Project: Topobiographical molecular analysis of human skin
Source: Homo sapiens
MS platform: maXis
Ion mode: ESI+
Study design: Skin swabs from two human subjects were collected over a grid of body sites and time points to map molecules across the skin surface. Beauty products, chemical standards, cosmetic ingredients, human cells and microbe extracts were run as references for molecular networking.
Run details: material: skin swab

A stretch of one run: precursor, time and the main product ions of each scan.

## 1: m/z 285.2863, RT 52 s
{"data": [[103.0752, 100], [109.1010, 41], [117.0888, 65], [121.0982, 51], [123.1143, 57], [125.0953, 81], [135.1142, 78], [139.1133, 41], [177.1611, 48], [187.1684, 71], [201.1828, 48], [229.2143, 86], [233.2126, 51], [265.2505, 48]]}

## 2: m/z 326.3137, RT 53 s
{"data": [[95.0829, 23], [97.1019, 7], [111.0127, 9], [111.1175, 8], [145.1240, 9], [153.1304, 9], [191.9404, 9], [195.1766, 9], [267.1815, 9], [267.2618, 15], [268.2694, 10], [285.2779, 100], [286.2812, 34], [303.2909, 24]]}

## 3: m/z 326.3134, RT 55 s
{"data": [[95.0848, 8], [103.0770, 8], [109.1030, 7], [123.1177, 11], [127.1483, 6], [137.1346, 7], [231.8938, 6], [249.2549, 7], [267.2655, 20], [268.2727, 7], [285.2774, 100], [286.2784, 35], [288.1586, 6], [303.2903, 22]]}

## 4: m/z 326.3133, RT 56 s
{"data": [[95.0844, 7], [103.0749, 5], [123.1160, 5], [131.1026, 5], [167.1405, 4], [187.1661, 5], [249.2573, 4], [267.2671, 20], [285.2780, 100], [286.2831, 24], [287.2978, 4], [303.2896, 21], [304.2924, 6], [317.2988, 4]]}

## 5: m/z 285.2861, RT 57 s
{"data": [[125.0950, 60], [131.1084, 78], [139.1091, 64], [140.1136, 60], [159.1346, 58], [173.1523, 71], [177.1649, 96], [195.1728, 76], [201.1866, 64], [205.1890, 65], [215.1995, 69], [233.2117, 60], [247.2414, 100], [266.2510, 67]]}

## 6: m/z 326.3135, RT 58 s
{"data": [[103.0734, 4], [111.1133, 5], [117.0905, 9], [149.1368, 9], [201.1814, 6], [229.2151, 6], [249.2481, 5], [265.2590, 5], [267.2659, 9], [268.2711, 6], [285.2772, 100], [286.2822, 18], [303.2899, 29], [304.2903, 9]]}

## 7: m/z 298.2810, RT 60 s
{"data": [[117.0867, 5], [123.1168, 5], [125.1329, 10], [127.1492, 9], [137.1337, 5], [140.1216, 6], [143.1025, 5], [234.0788, 6], [237.2193, 6], [239.2346, 14], [240.2342, 10], [257.2466, 100], [258.2481, 17], [275.2577, 13]]}

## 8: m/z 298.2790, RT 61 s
{"data": [[123.1161, 15], [125.1328, 6], [128.1105, 5], [137.1347, 9], [138.1306, 5], [145.1216, 5], [159.1329, 5], [222.2298, 5], [239.2344, 18], [257.2458, 100], [258.2511, 18], [275.2576, 20], [276.2605, 9], [283.1820, 5]]}

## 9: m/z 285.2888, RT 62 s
{"data": [[103.0760, 92], [109.1022, 100], [117.0901, 70], [121.0982, 44], [125.0926, 46], [129.0912, 42], [135.1134, 78], [149.1326, 47], [163.1445, 51], [173.1502, 45], [215.2020, 44], [247.2430, 96], [248.2417, 76], [265.2431, 45]]}

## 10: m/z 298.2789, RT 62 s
{"data": [[95.0887, 6], [97.0647, 6], [117.0888, 8], [123.1158, 11], [157.1219, 6], [159.1395, 11], [183.1387, 7], [233.2146, 8], [239.2411, 14], [257.2475, 100], [258.2492, 13], [271.9767, 6], [275.2567, 26], [276.2645, 10]]}

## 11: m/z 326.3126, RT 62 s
{"data": [[95.0867, 5], [97.0647, 5], [103.0722, 5], [250.2638, 5], [267.2685, 17], [268.2762, 9], [281.1381, 6], [285.2773, 100], [286.2858, 23], [287.2892, 6], [298.9391, 7], [303.2880, 16], [304.2805, 6], [321.8250, 5]]}

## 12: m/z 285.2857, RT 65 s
{"data": [[97.0650, 59], [103.0748, 100], [131.1069, 52], [135.1167, 44], [139.1097, 49], [159.1367, 41], [173.1544, 92], [181.1592, 65], [187.1674, 86], [201.1856, 69], [215.1969, 61], [229.2144, 53], [230.2199, 45], [243.2337, 51]]}

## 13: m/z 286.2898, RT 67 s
{"data": [[103.0757, 82], [117.0911, 100], [135.1181, 65], [139.1147, 50], [163.1462, 60], [167.1441, 56], [173.1567, 62], [181.1552, 47], [201.1809, 65], [215.2000, 53], [229.2145, 54], [233.2110, 56], [243.2280, 54], [265.2571, 65]]}

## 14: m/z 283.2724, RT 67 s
{"data": [[103.0752, 66], [107.0890, 58], [113.0963, 68], [115.0754, 46], [123.1164, 57], [135.1181, 49], [149.1322, 45], [153.1257, 62], [187.1676, 100], [201.1846, 54], [215.2029, 55], [229.2170, 52], [243.2362, 49], [247.2426, 52]]}

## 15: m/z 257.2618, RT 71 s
{"data": [[96.0878, 45], [101.0583, 57], [103.0756, 95], [111.0831, 60], [121.1005, 47], [125.0039, 47], [125.0967, 60], [131.1063, 86], [139.1115, 100], [145.1211, 97], [149.1320, 47], [153.1291, 64], [159.1388, 65], [187.1657, 45]]}

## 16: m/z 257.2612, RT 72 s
{"data": [[89.0603, 38], [95.0868, 42], [96.0898, 38], [103.0741, 65], [115.0733, 42], [123.1190, 100], [129.0913, 62], [163.1473, 48], [173.1532, 69], [177.1631, 43], [187.1651, 63], [215.1999, 49], [219.2086, 60], [238.2217, 63]]}

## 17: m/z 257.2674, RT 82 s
{"data": [[97.1019, 47], [103.0735, 87], [109.1022, 52], [111.1184, 58], [112.1153, 60], [117.0917, 77], [135.1184, 98], [149.1308, 50], [153.1254, 47], [159.1415, 62], [163.1469, 97], [201.1828, 100], [219.2029, 53], [237.2161, 53]]}

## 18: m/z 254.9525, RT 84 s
{"data": [[97.0980, 86], [103.0794, 96], [111.1154, 68], [117.0932, 89], [131.1057, 86], [171.1405, 75], [185.1622, 71], [187.1669, 71], [201.1825, 79], [219.2147, 100], [234.9557, 86], [236.9377, 86], [253.1057, 71], [253.1374, 71]]}

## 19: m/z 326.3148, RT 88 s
{"data": [[95.0825, 6], [109.0996, 8], [113.1343, 5], [117.0901, 8], [137.1349, 5], [219.2064, 5], [229.2150, 8], [243.2404, 5], [267.2682, 11], [268.2761, 11], [285.2769, 100], [286.2830, 37], [303.2885, 27], [304.2918, 6]]}

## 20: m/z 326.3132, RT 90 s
{"data": [[109.1012, 9], [128.1532, 5], [151.1465, 4], [165.1631, 4], [201.1903, 5], [215.1911, 5], [229.2137, 5], [247.2285, 4], [267.2684, 10], [268.2676, 6], [285.2776, 100], [286.2796, 28], [303.2868, 34], [304.2966, 6]]}

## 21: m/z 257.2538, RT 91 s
{"data": [[103.0754, 100], [107.0855, 34], [109.1028, 18], [111.0805, 25], [125.0952, 39], [140.1145, 19], [145.1236, 44], [159.1410, 24], [163.1523, 18], [173.1534, 34], [187.1668, 21], [191.1783, 19], [219.2133, 27], [237.2244, 27]]}

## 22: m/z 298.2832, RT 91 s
{"data": [[103.0743, 9], [106.0361, 6], [109.1007, 19], [111.1217, 11], [131.1095, 9], [139.1454, 7], [167.1560, 7], [192.1140, 10], [239.2361, 12], [257.2490, 100], [258.2474, 17], [259.2501, 12], [275.2566, 12], [289.2802, 7]]}

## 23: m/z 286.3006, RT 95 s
{"data": [[93.0717, 42], [99.1204, 56], [103.0763, 100], [113.1259, 40], [121.1027, 73], [123.1158, 40], [135.1170, 71], [139.1097, 92], [145.1217, 55], [177.1618, 50], [191.1774, 55], [201.1818, 52], [243.2264, 47], [265.2502, 66]]}

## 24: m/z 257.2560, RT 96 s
{"data": [[103.0753, 100], [105.0293, 26], [115.0725, 28], [121.1012, 38], [125.0972, 26], [131.1017, 45], [136.1215, 61], [139.1116, 42], [159.1363, 36], [163.1471, 31], [180.0471, 26], [187.1669, 38], [195.2100, 30], [219.2066, 38]]}

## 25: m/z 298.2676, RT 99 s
{"data": [[95.0854, 7], [103.0747, 10], [109.0983, 5], [117.0931, 6], [123.1150, 5], [187.1821, 5], [194.8407, 5], [220.2071, 6], [238.9678, 6], [239.2344, 15], [257.2467, 100], [258.2492, 30], [275.2556, 30], [289.2733, 5]]}

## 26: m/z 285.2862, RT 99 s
{"data": [[93.0697, 35], [103.0745, 58], [107.0869, 48], [115.0739, 36], [117.0981, 56], [121.0991, 56], [125.0920, 48], [149.1312, 38], [167.1438, 48], [181.1568, 43], [191.1784, 54], [215.1956, 50], [229.2161, 100], [247.2376, 54]]}

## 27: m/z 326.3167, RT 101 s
{"data": [[103.0719, 4], [123.1162, 4], [137.1316, 6], [179.9244, 5], [181.1585, 5], [195.1830, 5], [199.1716, 5], [265.2631, 5], [267.2672, 25], [285.2780, 100], [286.2797, 16], [287.2865, 5], [288.2971, 5], [303.2905, 18]]}

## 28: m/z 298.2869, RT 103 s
{"data": [[95.0886, 7], [117.0916, 6], [123.0642, 7], [159.1395, 12], [173.1527, 6], [177.0900, 8], [183.1763, 6], [239.2373, 13], [240.2396, 10], [257.2461, 100], [258.2487, 23], [275.2595, 36], [277.2669, 6], [281.9053, 6]]}

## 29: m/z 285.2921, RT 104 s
{"data": [[103.0744, 58], [111.1177, 38], [117.0909, 100], [121.1009, 52], [125.0949, 75], [131.1039, 58], [137.1404, 42], [149.1330, 93], [153.1317, 42], [164.1482, 38], [173.1530, 45], [215.1986, 67], [229.2148, 80], [268.2637, 42]]}

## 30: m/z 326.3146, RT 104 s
{"data": [[95.0849, 7], [109.0978, 4], [123.1159, 7], [124.1185, 6], [137.1339, 8], [201.1851, 6], [265.2494, 5], [267.2659, 26], [268.2722, 20], [285.2784, 100], [286.2797, 11], [303.2883, 27], [304.2888, 9], [305.3010, 7]]}

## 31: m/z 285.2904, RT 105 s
{"data": [[93.0678, 42], [95.0848, 46], [101.0604, 72], [103.0748, 100], [117.0902, 63], [125.0946, 46], [131.1071, 44], [169.1539, 50], [173.1496, 59], [181.1584, 53], [191.1761, 47], [201.1864, 46], [215.2007, 47], [243.2288, 70]]}

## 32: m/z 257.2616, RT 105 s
{"data": [[97.0686, 45], [103.0774, 70], [111.0777, 49], [121.1026, 49], [123.1150, 53], [131.1041, 100], [132.1084, 47], [139.1090, 57], [145.1216, 47], [159.1360, 55], [173.0992, 47], [181.1571, 68], [215.2056, 57], [225.0125, 47]]}

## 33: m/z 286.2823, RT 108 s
{"data": [[95.0845, 56], [103.0740, 92], [121.0983, 27], [139.1044, 29], [143.1358, 27], [149.1326, 44], [159.1361, 52], [173.1516, 32], [177.1668, 33], [202.1892, 33], [211.1968, 30], [216.2132, 38], [233.2066, 33], [286.2810, 100]]}

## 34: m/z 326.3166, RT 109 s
{"data": [[95.0810, 6], [117.0910, 6], [124.1208, 7], [135.1195, 8], [137.1370, 7], [151.1466, 7], [163.1458, 7], [243.2310, 10], [267.2656, 14], [285.2789, 100], [286.2789, 32], [287.2869, 7], [303.2889, 24], [309.3091, 7]]}

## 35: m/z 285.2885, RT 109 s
{"data": [[103.0752, 58], [115.0745, 44], [123.1166, 45], [125.0983, 100], [131.1045, 70], [135.1149, 49], [137.1305, 57], [167.1445, 51], [187.1694, 44], [195.1762, 51], [201.1871, 62], [229.2126, 66], [265.2554, 66], [266.2496, 83]]}

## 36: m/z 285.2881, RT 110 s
{"data": [[103.0765, 75], [107.0857, 51], [111.1167, 41], [121.1024, 97], [135.1159, 100], [157.1567, 43], [159.1341, 43], [173.1532, 82], [191.1799, 56], [201.1819, 62], [223.2473, 41], [229.2163, 54], [243.2295, 62], [247.2390, 57]]}

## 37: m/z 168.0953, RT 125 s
{"data": [[117.0886, 19], [118.0936, 12], [119.0960, 11], [131.1089, 34], [149.1164, 100], [149.9686, 10], [150.1205, 33], [153.0542, 13]]}

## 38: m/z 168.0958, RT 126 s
{"data": [[117.0899, 23], [118.0946, 18], [120.9933, 8], [124.1119, 6], [125.9858, 5], [131.1079, 16], [132.1131, 8], [135.0173, 6], [148.0777, 8], [149.1173, 100], [150.1191, 23], [159.0819, 6]]}

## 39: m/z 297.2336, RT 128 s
{"data": [[103.0713, 8], [105.0740, 8], [109.1013, 9], [123.1172, 8], [127.1110, 8], [149.1169, 20], [201.1799, 8], [227.0930, 7], [237.0649, 10], [239.2333, 17], [255.0546, 8], [257.2463, 100], [258.2544, 16], [275.2548, 14]]}

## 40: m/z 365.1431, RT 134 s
{"data": [[123.1193, 83], [195.1154, 79], [243.0990, 54], [244.9548, 79], [283.9151, 79], [302.8187, 79], [323.2674, 100], [335.1202, 79], [355.0956, 83], [363.2568, 96]]}

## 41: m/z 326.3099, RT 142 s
{"data": [[109.1009, 10], [123.1165, 5], [163.1499, 6], [201.1826, 12], [215.2027, 5], [221.9986, 5], [223.2029, 5], [230.2134, 5], [267.2674, 12], [285.2774, 100], [286.2806, 15], [287.2884, 6], [303.2857, 29], [304.2862, 8]]}

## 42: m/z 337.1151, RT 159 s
{"data": [[151.1435, 80], [277.0000, 95], [313.1532, 100]]}

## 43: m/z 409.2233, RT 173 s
{"data": [[111.0106, 9], [129.0219, 14], [130.0212, 9], [131.0381, 13], [147.0319, 9], [149.0464, 15], [151.0414, 7], [185.9529, 8], [190.0966, 9], [201.0786, 8], [245.0389, 8], [247.0836, 100], [249.0983, 8], [265.0912, 36]]}

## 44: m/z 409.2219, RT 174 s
{"data": [[113.0265, 10], [129.0184, 6], [149.0455, 6], [167.0596, 7], [185.1149, 8], [193.0773, 7], [219.0924, 10], [220.1037, 6], [247.0857, 100], [248.0824, 12], [265.0952, 41], [363.1987, 11], [364.2018, 6], [407.1664, 7]]}

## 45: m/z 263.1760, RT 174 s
{"data": [[145.0155, 5], [154.0749, 7], [155.0726, 4], [157.0537, 5], [163.0260, 5], [182.1057, 100], [183.1070, 11], [217.0498, 4], [219.0915, 5], [232.0399, 8], [235.0622, 7], [237.0988, 4], [243.1750, 4], [251.0855, 3]]}

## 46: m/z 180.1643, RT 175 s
{"data": [[101.0433, 5], [101.0946, 19], [107.0699, 64], [108.0711, 6], [110.0470, 9], [126.0431, 17], [128.0541, 10], [145.0178, 16], [145.1235, 17], [154.0733, 34], [163.0269, 6], [163.1324, 100], [164.1363, 10], [169.0988, 5]]}

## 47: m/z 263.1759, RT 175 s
{"data": [[110.0970, 5], [119.0564, 5], [128.9962, 4], [145.0157, 5], [154.0764, 5], [157.0550, 6], [160.0888, 4], [182.1057, 100], [183.1127, 8], [217.0585, 5], [219.0905, 6], [232.0459, 5], [235.0619, 13], [261.1281, 14]]}

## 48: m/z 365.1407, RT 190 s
{"data": [[146.0716, 6], [185.1134, 9], [208.0563, 6], [243.0940, 10], [249.9651, 6], [267.1621, 5], [270.9940, 6], [277.1290, 6], [287.9089, 6], [289.0299, 6], [305.2502, 6], [365.1353, 100]]}

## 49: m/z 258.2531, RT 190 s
{"data": [[117.0888, 33], [125.0950, 28], [140.9818, 30], [153.1230, 29], [157.1220, 30], [159.1295, 32], [185.1567, 29], [193.0520, 38], [196.1499, 32], [201.2081, 28], [215.1952, 30], [232.9364, 28], [256.2753, 38], [258.2511, 100]]}

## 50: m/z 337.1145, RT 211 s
{"data": [[315.6136, 100]]}

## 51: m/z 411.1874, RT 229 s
{"data": [[105.0333, 16], [109.1002, 6], [153.0541, 6], [191.1864, 8], [217.0831, 100], [218.0848, 19], [235.0892, 8], [236.0967, 7], [249.1422, 7], [287.1335, 8], [296.8631, 7], [349.2679, 6], [383.9954, 6], [387.2006, 6]]}

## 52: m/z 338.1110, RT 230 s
{"data": [[159.1169, 19], [160.9925, 20], [168.9187, 18], [179.0001, 39], [197.0044, 19], [253.9762, 19], [257.2448, 29], [272.8989, 24], [279.0517, 66], [296.0381, 22], [297.0603, 41], [298.0632, 19], [336.1438, 20], [338.1088, 100]]}

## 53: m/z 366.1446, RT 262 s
{"data": [[121.0260, 18], [125.0550, 16], [177.1562, 19], [237.1028, 17], [243.0946, 12], [251.0948, 21], [343.0610, 17], [345.1964, 17], [366.1407, 100]]}

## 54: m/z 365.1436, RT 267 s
{"data": [[124.0476, 73], [132.9759, 73], [256.1607, 77], [285.8245, 77], [285.9892, 77], [295.8636, 100], [318.8785, 73]]}

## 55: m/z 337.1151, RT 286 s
{"data": [[133.0860, 44], [167.1765, 47], [211.0148, 44], [218.0059, 49], [233.0336, 51], [261.2677, 53], [299.2934, 63], [311.2597, 53], [335.2143, 100]]}

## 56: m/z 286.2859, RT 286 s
{"data": [[97.0675, 61], [150.1315, 67], [178.9975, 67], [185.1541, 58], [229.0747, 58], [229.2132, 73], [264.8631, 76], [268.2606, 100]]}

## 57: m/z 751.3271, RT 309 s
{"data": [[115.0583, 5], [147.0657, 4], [216.9767, 4], [272.1473, 4], [303.1173, 4], [337.1012, 5], [338.1047, 3], [413.8758, 4], [437.1929, 100], [438.1932, 28], [439.1942, 12], [453.1538, 4], [682.0305, 4], [715.4312, 4]]}

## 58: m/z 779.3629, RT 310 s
{"data": [[229.2885, 5], [276.9372, 5], [303.1235, 6], [365.1319, 8], [366.1327, 4], [367.1592, 5], [401.3409, 5], [437.1937, 100], [438.1957, 34], [439.1934, 19], [736.4239, 4]]}

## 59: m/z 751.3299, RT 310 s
{"data": [[113.9797, 4], [226.9134, 4], [303.1166, 13], [329.0016, 4], [337.1103, 6], [436.8776, 4], [437.1421, 4], [437.1940, 100], [438.1950, 26], [439.1982, 17], [440.2084, 4], [618.3117, 5]]}

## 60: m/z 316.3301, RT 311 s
{"data": [[97.0647, 23], [105.0398, 21], [106.0842, 52], [124.9862, 21], [140.9111, 21], [149.0609, 100], [176.0361, 21], [250.9343, 20], [279.9761, 20]]}

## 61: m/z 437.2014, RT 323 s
{"data": [[105.0372, 100], [136.0818, 77], [159.9806, 73], [244.1649, 73], [289.8583, 96], [290.1867, 85], [291.8520, 81], [301.8850, 73], [313.1949, 81], [328.9072, 77], [379.8569, 92], [398.1959, 73], [416.2384, 62], [418.3810, 73]]}

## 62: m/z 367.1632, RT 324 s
{"data": [[132.0672, 8], [133.0629, 8], [148.9619, 9], [151.9002, 10], [223.8686, 8], [235.1035, 19], [236.0996, 8], [243.0990, 15], [292.8924, 8], [323.1686, 6], [324.1618, 6], [349.1599, 8], [365.1347, 100], [365.1880, 7]]}

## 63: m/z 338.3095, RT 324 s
{"data": [[97.9725, 72], [123.9989, 66], [129.9736, 78], [133.9865, 63], [140.9935, 63], [141.9599, 100], [172.9448, 69], [184.0491, 78], [184.1111, 66], [198.1402, 63], [211.0752, 66], [223.1018, 69], [226.0574, 78], [317.0597, 84]]}

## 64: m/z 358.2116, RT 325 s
{"data": [[105.0315, 21], [141.9703, 8], [161.0958, 12], [163.0749, 100], [178.1446, 9], [191.1055, 21], [192.1112, 14], [198.9583, 9], [226.9042, 9], [251.1484, 8], [271.1217, 10], [311.8738, 8], [329.1276, 8], [358.2083, 9]]}

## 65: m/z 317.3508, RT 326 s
{"data": [[105.0353, 73], [113.9669, 41], [141.9548, 32], [149.0592, 100], [150.0600, 39], [166.9709, 41], [181.0541, 39], [212.0819, 25], [236.8856, 48], [251.8705, 41], [256.2563, 38]]}

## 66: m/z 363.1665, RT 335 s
{"data": [[121.0632, 54], [163.0755, 44], [164.0778, 100], [193.1183, 51], [194.1198, 46], [203.1785, 46], [205.0304, 46], [243.0972, 56], [259.1285, 46], [283.8347, 51], [291.9746, 54], [305.2072, 46], [334.0039, 54], [340.8257, 54]]}

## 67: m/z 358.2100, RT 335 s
{"data": [[105.0341, 14], [133.0606, 7], [135.0794, 14], [161.0935, 29], [163.0750, 66], [179.9883, 8], [191.1062, 100], [192.1099, 12], [195.0405, 8], [239.8722, 7], [281.1509, 9], [287.0762, 8], [289.8552, 10], [339.0808, 8]]}

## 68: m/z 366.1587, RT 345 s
{"data": [[307.1275, 46], [323.1583, 32], [325.1623, 34], [353.1802, 38], [363.1534, 36], [364.1550, 100]]}

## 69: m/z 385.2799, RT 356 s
{"data": [[127.1446, 13], [138.0881, 48], [191.0925, 14], [196.0921, 100], [214.1598, 14], [234.9250, 13], [286.2850, 14], [293.8425, 13], [315.1828, 17], [341.0679, 13], [359.9450, 13]]}

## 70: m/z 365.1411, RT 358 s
{"data": [[194.9765, 38], [237.0230, 35], [243.0956, 100], [280.2286, 35], [320.8589, 42], [348.1798, 36], [359.2531, 31]]}

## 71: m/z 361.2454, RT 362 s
{"data": [[105.0326, 35], [135.9289, 17], [163.0738, 100], [243.0992, 17], [300.1744, 19], [318.2078, 20], [319.2208, 13], [324.8565, 17], [345.3145, 27]]}

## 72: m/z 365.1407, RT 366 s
{"data": [[252.9001, 6], [341.2358, 5], [343.9269, 5], [363.2531, 11], [365.1367, 100]]}

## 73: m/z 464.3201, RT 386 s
{"data": [[155.0693, 79], [275.8431, 73], [329.1926, 94], [338.1554, 58], [364.1670, 64], [377.1808, 100], [381.3430, 58], [386.2780, 82], [423.1613, 64], [429.2688, 67], [433.0089, 64], [442.4803, 82], [445.3539, 64], [447.1682, 64]]}

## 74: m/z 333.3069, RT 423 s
{"data": [[105.0325, 6], [107.9659, 8], [111.1196, 3], [133.0845, 4], [149.0588, 100], [150.0627, 13], [151.0962, 5], [246.8816, 3], [285.8547, 4], [293.9231, 3], [308.8596, 3], [319.2816, 3], [331.2050, 3], [331.2993, 3]]}

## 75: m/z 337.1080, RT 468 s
{"data": [[158.9965, 8], [321.3329, 8], [337.1035, 100]]}

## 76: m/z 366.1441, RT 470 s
{"data": [[107.9650, 68], [109.0938, 68], [117.0758, 82], [225.1674, 75], [244.0873, 100], [255.1973, 68], [326.8337, 75], [327.2616, 79], [352.2949, 68], [357.9259, 75]]}

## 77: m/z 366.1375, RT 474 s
{"data": [[138.9777, 32], [319.8804, 27], [350.3163, 31], [366.1384, 100]]}

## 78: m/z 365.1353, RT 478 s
{"data": [[133.0881, 6], [141.1115, 6], [143.1071, 6], [147.0607, 6], [243.1071, 8], [339.8277, 6], [349.2006, 6], [365.1364, 100]]}

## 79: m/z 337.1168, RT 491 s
{"data": [[130.8341, 78], [135.0079, 74], [163.1065, 78], [184.8854, 74], [210.8674, 85], [260.8853, 100]]}

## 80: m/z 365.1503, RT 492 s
{"data": [[151.0975, 100], [223.0513, 77], [243.0912, 65], [259.2372, 92], [288.0604, 73], [323.1421, 73]]}

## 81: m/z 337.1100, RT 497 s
{"data": [[123.9414, 76], [151.0952, 100], [177.0875, 80], [184.8890, 88]]}

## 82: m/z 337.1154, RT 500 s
{"data": [[165.9242, 81], [199.1713, 74], [200.8668, 70], [291.0680, 100], [296.9244, 70]]}

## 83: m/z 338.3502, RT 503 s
{"data": [[109.1043, 75], [125.0928, 71], [135.0265, 93], [142.1196, 93], [162.9089, 82], [223.2030, 71], [241.2337, 89], [252.2366, 75], [277.1721, 71], [303.3085, 54], [313.8608, 79], [321.3188, 100]]}

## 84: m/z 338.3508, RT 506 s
{"data": [[100.0747, 78], [113.0624, 69], [123.9369, 66], [142.1195, 59], [151.0942, 59], [183.1736, 59], [184.8835, 66], [223.2147, 72], [226.2099, 62], [266.2561, 62], [282.9745, 62], [303.3028, 62], [321.3202, 100], [325.2185, 59]]}

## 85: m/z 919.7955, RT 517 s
{"data": [[321.9279, 39], [348.9809, 24], [433.9405, 24], [545.9519, 29], [563.9881, 24], [566.9446, 22], [601.5137, 34], [603.5349, 76], [604.5356, 30], [605.5553, 46], [675.9769, 25], [677.9761, 96], [789.9930, 100], [807.9895, 30]]}

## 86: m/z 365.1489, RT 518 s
{"data": [[115.0562, 100], [143.9862, 88]]}

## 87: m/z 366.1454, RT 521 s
{"data": [[147.9641, 84], [223.8868, 88], [234.9680, 100], [243.1027, 88], [353.1020, 84]]}

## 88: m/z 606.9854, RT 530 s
{"data": [[173.1526, 54], [216.1839, 33], [231.1973, 46], [269.7224, 28], [270.7062, 31], [273.1684, 28], [388.2891, 30], [410.9165, 28], [552.7415, 32], [586.7732, 30], [597.9543, 100], [598.4583, 91], [598.9731, 36], [600.9324, 33]]}

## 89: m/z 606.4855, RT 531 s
{"data": [[117.0909, 27], [184.8889, 29], [270.2155, 24], [272.1964, 23], [298.7224, 28], [347.2753, 22], [397.2961, 22], [419.3823, 24], [427.3058, 22], [521.0320, 27], [597.9557, 41], [598.4525, 100], [600.4251, 40], [601.4265, 22]]}

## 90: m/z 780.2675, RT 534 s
{"data": [[99.0808, 19], [117.0882, 28], [173.1570, 34], [186.1210, 20], [231.2026, 19], [292.2226, 20], [308.2416, 20], [371.2382, 21], [772.5663, 20], [774.9122, 26], [777.9167, 50], [778.0305, 20], [778.2593, 95], [778.5891, 100]]}

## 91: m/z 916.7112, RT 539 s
{"data": [[231.1618, 42], [233.1733, 40], [339.2869, 59], [349.2606, 47], [577.5165, 57], [578.5168, 44], [601.5138, 52], [603.5341, 100], [604.5359, 53], [605.5500, 45], [853.5823, 39], [911.6489, 51], [914.3513, 59], [915.0286, 44]]}
